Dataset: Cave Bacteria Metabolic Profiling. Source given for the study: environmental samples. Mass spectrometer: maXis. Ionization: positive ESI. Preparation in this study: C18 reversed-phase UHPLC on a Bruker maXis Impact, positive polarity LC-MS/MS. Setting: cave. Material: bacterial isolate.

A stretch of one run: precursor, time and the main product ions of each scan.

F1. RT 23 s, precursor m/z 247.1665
83.0612; 178
107.0583; 216
113.9421; 87
120.0890; 59
123.9268; 79
124.0870; 999
125.0870; 133
142.0528; 76
148.0881; 212
149.0988; 63
165.1109; 124
176.0020; 59
190.1222; 60
201.8607; 84

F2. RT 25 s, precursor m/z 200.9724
85.9450; 163
96.9371; 999
97.9436; 317
101.9398; 105
112.9301; 105
113.9408; 156
114.9456; 269
132.9608; 253
137.9621; 166
141.9627; 112
149.9632; 151
155.9754; 131
156.9764; 93
159.9432; 95

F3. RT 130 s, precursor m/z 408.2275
84.0812; 41
86.0964; 37
102.0551; 33
110.0713; 81
116.0705; 177
129.1018; 203
136.0762; 34
156.0754; 33
171.1484; 122
201.1240; 58
213.1231; 999
215.1378; 36
217.1184; 72
231.0958; 60

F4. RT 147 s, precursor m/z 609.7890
167.0815; 50
169.1338; 41
195.0766; 41
196.0608; 68
213.0878; 50
215.1394; 999
216.1422; 120
217.1334; 113
226.1546; 35
244.1659; 251
245.1694; 32
259.0742; 41
277.0854; 93
488.2860; 83

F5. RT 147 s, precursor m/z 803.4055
215.1391; 230
217.1184; 340
229.1190; 83
244.1294; 115
266.1243; 114
314.1710; 999
315.1726; 140
363.1780; 97
419.7191; 128
420.2206; 82
573.3137; 93
576.3013; 529
576.8032; 315
577.3052; 99

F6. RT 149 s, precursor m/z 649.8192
217.1184; 557
218.1213; 59
221.1033; 72
235.1187; 103
285.1012; 157
310.1414; 55
314.1708; 999
315.1735; 131
349.1602; 58
363.1760; 111
388.1685; 144
388.6693; 57
413.1592; 127
493.2374; 72

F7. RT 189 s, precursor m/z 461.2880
110.0721; 311
157.0978; 183
169.1340; 212
178.1336; 195
183.1487; 159
197.1294; 213
205.1011; 87
223.1555; 365
229.1552; 431
251.1504; 241
263.1395; 999
264.1430; 215
360.1924; 595
361.1953; 163

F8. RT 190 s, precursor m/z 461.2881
110.0718; 248
157.0974; 213
169.1342; 191
183.1495; 154
197.1292; 170
205.1008; 106
223.1554; 239
229.1552; 692
230.1585; 117
251.1508; 146
263.1399; 999
264.1422; 233
360.1930; 574
361.1964; 150

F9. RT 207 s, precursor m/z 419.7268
120.0810; 120
127.0869; 146
133.0607; 110
155.0822; 999
183.1495; 566
213.0871; 283
217.1342; 633
230.1138; 860
240.1709; 176
245.1287; 319
252.1338; 245
337.2230; 390
365.2179; 117
399.2020; 175

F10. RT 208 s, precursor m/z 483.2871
98.0600; 94
126.0551; 64
155.0812; 66
183.1492; 281
195.1126; 89
211.1435; 271
215.1393; 999
216.1417; 145
230.1131; 68
294.1815; 79
308.1962; 179
312.1920; 85
391.2331; 106
409.2437; 91

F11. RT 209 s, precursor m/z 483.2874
86.0970; 73
126.0556; 67
167.1183; 65
183.1495; 301
195.1139; 82
211.1442; 279
215.1395; 999
216.1422; 125
230.1133; 76
294.1806; 110
308.1963; 180
312.1917; 93
391.2334; 100
409.2434; 103

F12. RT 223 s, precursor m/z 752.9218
169.1338; 108
215.1395; 999
216.1420; 95
226.1191; 180
229.1551; 253
251.1495; 117
316.1860; 80
340.1615; 292
409.2074; 74
437.2024; 132
453.2446; 203
638.3499; 106
653.3606; 152
689.4333; 200

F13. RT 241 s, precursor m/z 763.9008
147.0767; 152
183.1496; 86
217.1334; 90
227.1036; 71
229.1553; 148
230.1137; 106
244.1302; 999
245.1313; 189
263.1391; 82
326.2077; 134
337.2245; 131
360.1954; 69
365.2192; 118
656.3282; 121

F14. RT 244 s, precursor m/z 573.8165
120.0824; 246
171.1503; 792
183.1503; 228
187.1075; 212
195.1133; 186
199.1453; 380
217.1348; 419
229.1567; 389
245.1283; 190
344.1842; 235
426.2197; 485
426.7211; 202
474.7475; 999
475.2481; 533

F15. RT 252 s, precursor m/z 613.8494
116.0705; 349
169.1333; 295
174.0663; 432
183.1488; 453
197.1292; 487
201.1229; 613
211.1439; 412
212.1025; 471
229.1545; 497
245.1141; 999
259.1527; 259
296.1962; 292
342.1809; 315
583.3218; 280

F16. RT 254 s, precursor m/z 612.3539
120.0813; 219
171.1496; 790
197.1281; 264
199.1076; 409
199.1442; 999
217.1336; 227
227.1022; 554
229.1184; 272
245.1202; 276
342.1808; 390
344.1813; 672
455.2641; 401
583.3224; 574
584.3244; 242

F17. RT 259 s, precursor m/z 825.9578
197.1279; 281
199.1081; 214
227.1014; 444
229.1538; 226
230.1135; 359
244.1281; 212
296.1962; 327
331.1587; 240
344.1807; 999
345.1827; 196
455.2635; 216
583.3207; 536
725.4154; 302
726.4171; 203

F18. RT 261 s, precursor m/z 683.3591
169.1336; 121
183.1480; 125
197.1271; 162
226.1191; 179
229.1555; 195
230.1130; 999
244.1270; 99
263.1379; 350
296.1969; 131
340.1599; 165
355.1857; 102
360.1900; 450
361.1932; 156
453.2437; 135

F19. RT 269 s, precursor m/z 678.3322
116.0704; 80
183.1487; 544
184.1513; 84
211.1433; 512
212.1454; 73
229.1535; 135
258.0614; 144
325.1388; 999
326.1420; 144
326.2049; 217
353.1339; 510
354.1368; 107
450.1863; 102
563.2690; 80

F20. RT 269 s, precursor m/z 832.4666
229.1526; 287
244.1283; 333
245.1117; 728
246.1153; 111
252.1493; 124
326.2043; 157
342.1799; 109
365.2317; 243
393.2258; 247
561.3488; 177
583.3198; 191
589.3455; 384
827.4224; 126
832.4667; 999

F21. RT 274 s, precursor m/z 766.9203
169.1333; 924
199.1079; 611
227.1012; 848
229.1530; 904
244.1303; 404
245.1149; 505
310.1389; 454
344.1807; 999
381.2113; 487
409.2050; 651
455.2637; 647
508.2771; 769
583.3210; 768
584.3233; 425

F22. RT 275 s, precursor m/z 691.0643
183.1490; 555
199.1074; 940
211.1437; 713
217.1340; 483
227.1015; 967
229.1552; 414
250.1179; 531
326.2055; 486
342.1798; 602
344.1797; 999
363.2011; 469
455.2639; 511
583.3212; 985
584.3259; 447

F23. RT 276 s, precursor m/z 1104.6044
200.1395; 236
227.1020; 194
228.1346; 177
245.1145; 185
308.1953; 162
344.1801; 999
345.1848; 198
583.3215; 197
926.4890; 260
990.5403; 281
991.0428; 534
991.5481; 314
992.0479; 192
1104.5997; 157

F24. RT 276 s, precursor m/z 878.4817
183.1486; 275
226.1209; 285
227.1011; 407
229.1188; 247
229.1554; 247
230.1144; 249
245.1141; 417
296.1962; 235
326.2084; 256
344.1809; 999
453.2444; 380
583.3179; 479
638.3470; 324
653.3585; 260

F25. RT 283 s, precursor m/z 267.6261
91.0562; 59
93.0463; 74
110.0719; 590
121.0651; 63
140.0497; 198
167.0596; 999
168.0637; 114
185.0706; 595
195.0541; 131
212.0818; 128
213.0653; 117
223.1547; 60
227.1143; 53
262.1312; 76

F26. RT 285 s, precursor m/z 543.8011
110.0710; 258
116.0706; 933
120.0545; 327
120.0812; 312
183.1489; 456
211.1426; 268
213.0857; 237
218.0932; 268
229.1536; 999
233.1394; 769
261.1335; 496
312.1577; 219
358.1864; 424
505.2574; 309

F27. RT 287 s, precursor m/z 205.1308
77.0420; 42
79.0549; 98
103.0537; 339
103.0808; 37
105.0694; 999
106.0756; 210
107.0764; 38
115.9772; 38
119.0672; 42
136.0501; 38
136.1173; 45
146.0653; 37
155.0595; 39
163.9098; 38

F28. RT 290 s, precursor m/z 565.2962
110.0706; 273
129.1015; 328
156.0752; 218
192.1330; 245
193.0970; 999
213.0883; 219
217.1251; 239
221.0914; 370
226.1193; 467
229.1520; 320
230.1124; 652
243.1341; 227
339.2015; 222
468.2425; 258

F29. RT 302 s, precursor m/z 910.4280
147.0784; 76
201.1226; 62
229.1556; 126
230.1140; 52
244.1272; 53
245.1203; 66
326.2048; 53
361.1992; 59
455.2867; 60
638.4462; 58
765.3575; 62
773.3298; 53
797.3444; 92
910.4281; 999

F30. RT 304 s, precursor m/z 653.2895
116.0696; 185
120.0829; 185
129.1033; 155
183.1482; 155
211.1453; 160
213.0690; 350
217.1169; 490
229.1540; 171
296.1003; 449
298.1548; 307
324.0970; 999
325.0995; 411
326.2072; 259
437.1792; 168

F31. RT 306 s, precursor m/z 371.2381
167.0616; 295
178.0602; 509
185.0708; 319
188.0457; 162
206.0555; 455
211.0508; 238
213.0638; 291
229.0582; 181
266.1275; 477
267.1271; 222
273.1344; 999
274.1352; 331
301.1281; 238
371.2394; 802

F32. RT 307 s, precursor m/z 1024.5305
245.1121; 484
295.1642; 745
296.1688; 181
355.1612; 251
373.1693; 275
392.2160; 649
455.2657; 160
511.2890; 259
539.2841; 999
540.2859; 206
583.3212; 514
652.3666; 763
653.3671; 253
780.4257; 232

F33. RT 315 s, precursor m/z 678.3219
116.0705; 171
183.1485; 936
184.1515; 138
211.1440; 705
229.1556; 108
240.0396; 177
258.0506; 338
325.1278; 999
326.1311; 275
326.2057; 260
327.2108; 94
353.1236; 668
354.1259; 133
450.1748; 137

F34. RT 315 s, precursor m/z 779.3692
110.0688; 32
198.1236; 42
226.1187; 114
227.1206; 34
280.1433; 659
281.1465; 114
308.1383; 999
309.1413; 209
310.1412; 32
355.1605; 30
455.2183; 27
472.2386; 143
473.2408; 55
533.2552; 28

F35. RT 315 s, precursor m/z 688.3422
86.0944; 85
129.0988; 78
183.1491; 608
184.1515; 81
211.1439; 447
212.1482; 104
229.1528; 120
317.1366; 91
326.2068; 291
335.1493; 999
336.1514; 235
363.1440; 416
364.1462; 157
460.1942; 116

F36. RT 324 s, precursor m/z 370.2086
167.0601; 689
185.0716; 998
188.0460; 408
195.0558; 634
206.0527; 205
211.0523; 283
213.0632; 276
231.1218; 244
236.0821; 598
273.1364; 999
278.1260; 775
306.1205; 866
324.1336; 541
328.1726; 223

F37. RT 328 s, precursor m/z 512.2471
120.0828; 42
167.0587; 34
185.0710; 109
195.0558; 68
212.0840; 82
213.0663; 112
229.1570; 38
262.1321; 44
266.1302; 60
280.1437; 999
281.1456; 273
308.1383; 357
309.1423; 48
314.1269; 44

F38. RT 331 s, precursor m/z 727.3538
116.0692; 84
183.1486; 516
211.1437; 597
212.1467; 56
229.1548; 96
261.0778; 70
307.0823; 150
326.2056; 431
327.2068; 68
374.1605; 999
375.1624; 263
402.1536; 501
403.1596; 175
499.2040; 156

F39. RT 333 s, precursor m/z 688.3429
116.0712; 85
183.1488; 654
184.1526; 76
211.1438; 681
212.1476; 92
229.1545; 75
250.0594; 95
268.0709; 220
326.2061; 226
335.1492; 999
336.1513; 219
363.1437; 612
364.1463; 155
460.1962; 174

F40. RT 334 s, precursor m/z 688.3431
116.0710; 119
183.1491; 547
184.1524; 74
211.1436; 561
212.1465; 75
229.1530; 108
250.0606; 124
268.0711; 278
326.2055; 211
335.1491; 999
336.1511; 219
363.1440; 459
364.1465; 147
460.1959; 116

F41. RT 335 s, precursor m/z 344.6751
105.0349; 402
116.0711; 267
222.0683; 72
231.1242; 103
243.1304; 77
250.0616; 328
251.0632; 85
267.0862; 170
268.0710; 516
269.0741; 178
279.0839; 75
329.1924; 70
335.1481; 999
336.1489; 203

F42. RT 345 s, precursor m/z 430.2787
105.0700; 136
110.0727; 251
126.0536; 449
133.0645; 999
134.0676; 251
138.0544; 212
144.0654; 279
168.0667; 190
186.0769; 152
201.9053; 145
211.1082; 142
211.1391; 170
229.1593; 124
409.1837; 117

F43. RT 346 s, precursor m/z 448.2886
98.0610; 216
110.0710; 236
124.0394; 287
126.0546; 999
129.1059; 179
133.0642; 628
138.0541; 577
144.0662; 450
150.0511; 186
168.0659; 591
186.0778; 353
409.1730; 227
410.1896; 181
430.2812; 174

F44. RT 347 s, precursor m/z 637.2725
98.9857; 42
110.0733; 52
135.1188; 56
149.1311; 40
155.0112; 303
211.0367; 49
229.0445; 61
234.9724; 66
291.0057; 44
311.2571; 999
312.2610; 193
313.2654; 61
409.1738; 44
453.1826; 41

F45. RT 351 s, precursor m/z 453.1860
88.0597; 73
116.0711; 96
120.0824; 128
129.0997; 108
155.0957; 121
201.0759; 89
273.1298; 78
281.0981; 124
314.1276; 124
315.1462; 88
319.1220; 78
359.2505; 75
385.1685; 76
453.1869; 999

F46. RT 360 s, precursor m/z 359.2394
110.0691; 13
167.0598; 137
168.0626; 23
185.0705; 202
185.1137; 23
186.0739; 19
195.0523; 24
213.0646; 68
296.1176; 19
311.1008; 12
314.1274; 99
315.1302; 30
357.2599; 9
359.2394; 999

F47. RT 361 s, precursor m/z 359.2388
105.0375; 62
105.0706; 128
112.9616; 69
133.0649; 86
167.0591; 178
171.1146; 78
185.0682; 72
185.9888; 63
186.0809; 68
195.0559; 64
213.0663; 66
296.1178; 82
357.2586; 178
359.2391; 999

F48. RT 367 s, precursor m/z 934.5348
155.0118; 410
311.2569; 999
312.2596; 526
313.1773; 264
422.2578; 234
431.2218; 253
434.2664; 522
452.2731; 781
453.2853; 512
462.2559; 267
474.2622; 246
484.2389; 365
485.2389; 218
496.2386; 421

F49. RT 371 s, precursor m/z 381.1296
110.0691; 130
140.0654; 112
143.0516; 146
147.1169; 117
157.1056; 109
159.1171; 148
173.1258; 123
181.0369; 125
219.1729; 167
223.1140; 115
228.9788; 120
238.1924; 117
279.1545; 127
381.1281; 999

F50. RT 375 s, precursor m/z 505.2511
110.0725; 197
156.1031; 209
176.9938; 352
195.0027; 999
229.1593; 333
249.1823; 202
301.1770; 238
311.2582; 833
312.2519; 216
324.1553; 214
393.1319; 235
446.2383; 221
449.2004; 297
505.2540; 638

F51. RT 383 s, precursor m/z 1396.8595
325.2734; 217
326.2759; 39
405.2388; 26
448.2809; 122
449.2841; 26
466.2927; 999
467.2951; 206
468.2970; 39
931.5745; 49
932.5765; 22

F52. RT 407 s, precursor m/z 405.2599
84.9575; 81
110.0566; 85
121.1016; 68
133.0634; 186
182.9811; 68
184.0947; 100
243.1913; 69
247.1127; 76
279.1447; 68
318.2030; 68
341.2462; 90
359.2321; 109
403.2865; 76
405.2596; 999

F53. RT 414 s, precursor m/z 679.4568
202.9688; 41
230.1142; 40
311.1194; 36
358.1909; 38
365.1382; 59
366.1384; 44
393.2191; 40
406.2617; 53
413.2792; 38
467.2055; 76
521.1198; 41
646.3204; 44
677.4547; 40
679.4572; 999

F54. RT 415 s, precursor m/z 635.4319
99.8512; 21
111.0912; 20
115.0841; 22
193.1230; 27
243.0859; 21
335.1606; 20
340.1483; 23
361.1445; 20
365.1341; 85
451.6929; 19
485.9943; 20
495.3658; 23
622.0290; 22
635.4318; 999

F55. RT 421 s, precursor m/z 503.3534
95.0849; 92
119.0520; 50
136.0640; 48
157.1331; 51
179.0420; 83
209.0886; 63
251.0813; 52
255.2339; 48
277.2072; 53
293.2017; 108
304.6948; 56
322.6793; 49
328.2922; 51
503.3541; 999

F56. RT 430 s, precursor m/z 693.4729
133.0869; 27
144.0733; 32
165.0875; 31
235.1315; 33
274.0372; 29
277.2130; 33
301.1378; 75
364.1897; 27
401.1497; 29
406.2602; 40
632.3632; 40
651.4241; 31
691.3608; 31
693.4714; 999

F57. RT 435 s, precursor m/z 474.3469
87.0433; 219
99.0791; 206
115.0734; 160
164.9216; 126
190.1556; 128
236.1612; 156
237.1629; 128
260.1829; 93
303.1631; 115
304.1512; 93
339.2385; 92
416.2736; 191
471.9564; 106
474.3453; 999

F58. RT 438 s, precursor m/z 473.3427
115.0755; 68
173.1318; 260
174.1364; 109
176.1466; 67
185.1357; 86
189.0973; 92
236.1620; 177
255.2146; 69
301.1393; 106
331.1751; 68
362.1613; 82
364.1744; 87
393.1102; 69
473.3423; 999

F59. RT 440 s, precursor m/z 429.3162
107.0557; 98
119.0888; 89
127.0728; 98
134.0219; 87
142.0856; 102
162.1027; 86
166.1387; 87
168.0633; 94
199.0402; 120
252.9302; 96
324.3257; 257
338.0800; 104
427.3582; 91
429.3181; 999

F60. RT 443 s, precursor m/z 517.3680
86.0992; 73
102.0581; 70
115.9621; 69
136.0638; 70
144.0757; 80
181.1626; 70
229.1592; 71
323.2436; 76
327.2311; 257
343.2177; 76
459.0391; 74
473.3433; 71
514.5426; 72
517.3671; 999

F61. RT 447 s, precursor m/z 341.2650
124.0858; 65
151.0095; 54
189.1055; 74
191.0704; 56
207.0441; 58
209.1287; 70
237.0587; 61
247.2345; 64
250.1654; 64
320.0670; 58
322.1293; 58
339.2249; 58
339.2520; 63
341.2636; 999

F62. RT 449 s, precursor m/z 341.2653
91.0582; 84
121.1037; 85
122.0593; 81
136.1195; 83
151.0779; 90
175.1534; 83
190.0607; 98
195.0808; 81
202.1031; 160
215.1388; 85
225.0703; 80
312.1053; 80
319.0464; 90
341.2654; 999

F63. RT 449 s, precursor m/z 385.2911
97.0624; 86
117.0714; 86
121.1015; 115
129.0704; 100
153.0514; 86
181.0504; 178
236.1292; 88
247.1845; 101
278.1458; 96
327.2296; 224
328.2319; 94
383.1776; 101
383.2459; 110
385.2919; 999

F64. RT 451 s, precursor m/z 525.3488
80.9514; 43
81.0695; 41
115.0457; 49
203.1161; 37
214.1575; 40
249.7193; 41
261.0430; 39
327.2308; 71
328.2289; 39
341.2197; 49
448.2952; 40
505.3370; 48
511.2164; 40
525.3483; 999

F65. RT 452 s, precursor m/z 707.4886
86.0973; 14
177.1156; 15
178.1123; 15
235.1245; 19
281.2442; 14
347.1938; 14
348.2814; 16
467.3677; 14
537.5016; 24
538.4990; 17
622.0288; 19
705.3616; 14
705.6033; 18
707.4877; 999

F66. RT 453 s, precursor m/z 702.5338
89.0616; 322
133.0849; 999
134.0887; 219
177.1113; 565
195.0014; 271
265.1669; 256
283.1709; 226
321.2438; 232
327.2209; 219
467.3797; 251
503.3026; 593
531.3622; 264
532.3676; 223
644.0163; 258

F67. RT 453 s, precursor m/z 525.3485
111.0179; 108
117.0951; 120
137.1349; 115
147.0778; 115
197.1240; 120
256.1078; 115
262.0427; 118
271.1320; 146
301.1370; 166
327.2332; 171
344.2335; 121
447.2908; 167
466.1405; 110
525.3500; 999

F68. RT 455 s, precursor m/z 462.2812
95.0888; 106
107.0743; 99
135.1173; 91
163.1108; 115
181.1227; 488
196.1301; 100
208.1337; 373
216.0975; 158
226.1479; 172
350.1584; 337
351.1635; 95
402.2568; 261
403.2619; 97
462.2793; 999

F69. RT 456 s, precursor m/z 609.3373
131.0927; 41
136.0756; 39
204.0521; 39
252.2007; 41
314.2266; 40
322.2403; 43
325.2123; 47
327.2256; 156
328.2311; 95
329.2361; 96
375.8746; 40
467.3780; 43
468.3901; 63
609.3370; 999

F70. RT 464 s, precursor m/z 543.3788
97.0624; 212
157.1231; 212
175.1331; 436
233.1750; 230
301.1408; 292
313.1956; 298
331.2040; 283
371.2452; 281
389.2491; 736
429.2812; 252
447.2873; 999
448.3001; 287
503.3217; 237
505.3348; 471

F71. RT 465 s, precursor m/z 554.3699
137.1140; 41
229.1526; 49
232.1329; 33
233.1810; 47
244.1421; 35
313.1965; 67
331.2096; 55
371.2502; 50
390.2569; 32
447.2915; 83
505.3316; 46
506.3399; 38
552.3295; 34
554.3707; 999

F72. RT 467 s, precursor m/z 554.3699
80.0543; 41
110.1018; 36
117.0887; 46
305.1468; 48
308.1476; 55
313.1962; 57
331.2046; 51
334.1928; 40
371.2414; 37
447.2912; 57
551.3350; 36
551.8701; 47
552.3629; 43
554.3693; 999

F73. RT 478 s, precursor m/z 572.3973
108.0873; 193
117.0919; 305
183.1532; 191
301.1394; 202
313.2002; 254
331.2061; 225
389.2488; 339
391.2479; 189
400.2299; 233
447.2898; 999
490.0112; 187
505.3326; 444
506.3289; 198
561.3688; 191

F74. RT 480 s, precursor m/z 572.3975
118.0945; 234
175.1318; 347
273.1592; 251
313.1956; 282
331.2065; 250
340.2086; 268
389.2485; 743
400.2332; 294
445.2708; 235
447.2903; 999
448.2910; 323
505.3361; 490
512.3571; 324
563.3766; 248

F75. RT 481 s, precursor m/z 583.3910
89.0602; 51
133.0850; 132
177.1142; 77
211.0975; 57
327.2368; 40
371.2281; 126
389.2490; 76
447.2861; 97
448.2971; 59
475.9951; 63
558.0123; 115
563.3689; 56
581.3341; 52
583.3906; 999

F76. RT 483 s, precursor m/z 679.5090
305.2446; 97
349.2335; 43
349.2682; 131
350.2427; 22
350.2737; 37
351.2490; 999
352.2524; 248
353.2549; 29
537.4112; 61
677.4788; 53

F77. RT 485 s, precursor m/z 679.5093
305.2439; 116
306.2485; 37
349.2727; 36
351.2493; 999
352.2541; 203
353.2653; 75

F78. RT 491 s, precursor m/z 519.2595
201.1152; 60
251.0458; 203
299.2125; 153
307.1079; 118
308.1116; 75
317.2178; 50
345.2157; 244
346.2185; 58
351.2477; 48
363.1685; 274
364.1721; 201
419.2318; 120
517.3619; 62
519.2603; 999

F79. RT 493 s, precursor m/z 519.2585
177.0879; 303
193.1173; 148
195.0643; 83
207.1000; 107
251.0462; 235
298.2271; 85
307.1083; 230
345.2165; 231
346.2184; 92
363.1690; 231
364.1750; 118
419.2314; 92
420.2316; 84
519.2570; 999

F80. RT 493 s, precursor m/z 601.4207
117.0907; 428
233.1743; 248
301.1406; 173
313.1957; 357
327.2276; 245
331.2087; 247
389.2499; 484
447.2887; 999
448.2908; 326
505.3348; 482
506.3322; 226
561.3543; 180
563.3716; 222
599.4462; 189

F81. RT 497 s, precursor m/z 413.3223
102.0566; 179
123.1179; 105
144.0661; 93
154.0496; 103
155.0406; 87
162.9541; 83
172.0602; 210
179.0924; 76
190.0716; 133
202.8724; 73
229.1532; 80
284.1852; 79
313.2018; 92
413.3223; 999

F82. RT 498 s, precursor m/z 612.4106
175.1334; 49
233.1839; 64
308.1427; 36
325.2265; 30
331.2144; 39
371.2356; 46
389.2474; 89
436.3062; 31
447.2884; 57
505.3345; 35
561.3630; 35
563.3881; 38
610.3487; 49
612.4116; 999

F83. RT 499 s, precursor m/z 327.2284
79.0560; 106
87.9049; 135
95.0867; 172
109.1006; 112
124.0944; 104
133.0617; 112
151.1462; 103
213.1694; 130
222.2284; 110
223.1539; 103
305.7640; 106
325.2177; 118
325.2717; 109
327.2249; 999

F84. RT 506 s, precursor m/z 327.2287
89.0585; 101
91.0561; 103
93.0682; 86
109.1035; 87
112.9594; 79
114.0439; 86
121.0271; 82
164.8755; 94
187.1099; 89
199.8936; 85
249.1070; 86
310.3098; 89
325.2202; 127
327.2276; 999

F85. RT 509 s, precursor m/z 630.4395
115.0747; 448
117.0909; 595
175.1339; 590
194.9996; 404
251.0887; 438
313.1971; 431
327.2274; 520
389.2509; 999
447.2936; 922
448.2926; 462
505.3337; 792
563.3761; 609
621.4147; 643
622.4139; 520

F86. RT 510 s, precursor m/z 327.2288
83.0863; 139
99.0800; 151
100.1115; 122
107.0869; 139
116.1355; 126
122.1098; 148
124.0873; 161
153.0215; 110
215.9062; 118
226.0943; 110
226.1631; 106
238.8770; 110
285.2834; 113
327.2267; 999

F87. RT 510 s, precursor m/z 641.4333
117.0914; 47
157.1006; 42
197.1127; 33
313.1928; 49
327.2346; 31
337.1049; 29
351.2451; 30
371.2381; 37
389.2478; 52
447.2909; 82
563.3853; 45
564.3845; 40
621.4091; 31
641.4316; 999

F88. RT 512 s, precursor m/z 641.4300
85.0472; 41
117.0922; 60
211.1427; 47
286.2469; 47
313.1954; 40
332.2569; 195
333.2536; 42
373.2236; 40
389.2492; 72
447.2942; 107
448.2954; 54
563.3734; 64
622.4182; 46
641.4326; 999

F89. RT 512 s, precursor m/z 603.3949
184.8849; 82
223.1428; 93
239.0930; 167
269.1470; 108
301.1386; 83
325.2094; 183
327.2281; 76
409.2661; 82
437.3365; 77
491.2701; 120
521.3961; 252
543.3716; 230
544.3770; 131
603.3934; 999

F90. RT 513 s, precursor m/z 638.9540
286.2472; 402
327.2264; 719
331.2131; 328
332.2528; 999
333.2763; 394
337.1003; 335
389.2504; 833
447.2926; 431
505.3304; 306
577.3474; 394
621.4185; 391
635.3704; 369
636.4050; 424
637.3903; 420

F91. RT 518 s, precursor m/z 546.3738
91.0599; 64
217.1228; 55
235.1386; 61
276.1603; 64
322.1261; 159
377.1940; 82
434.2499; 369
435.2495; 118
436.2409; 58
437.2093; 65
489.3147; 74
543.3740; 68
544.3005; 56
546.3730; 999
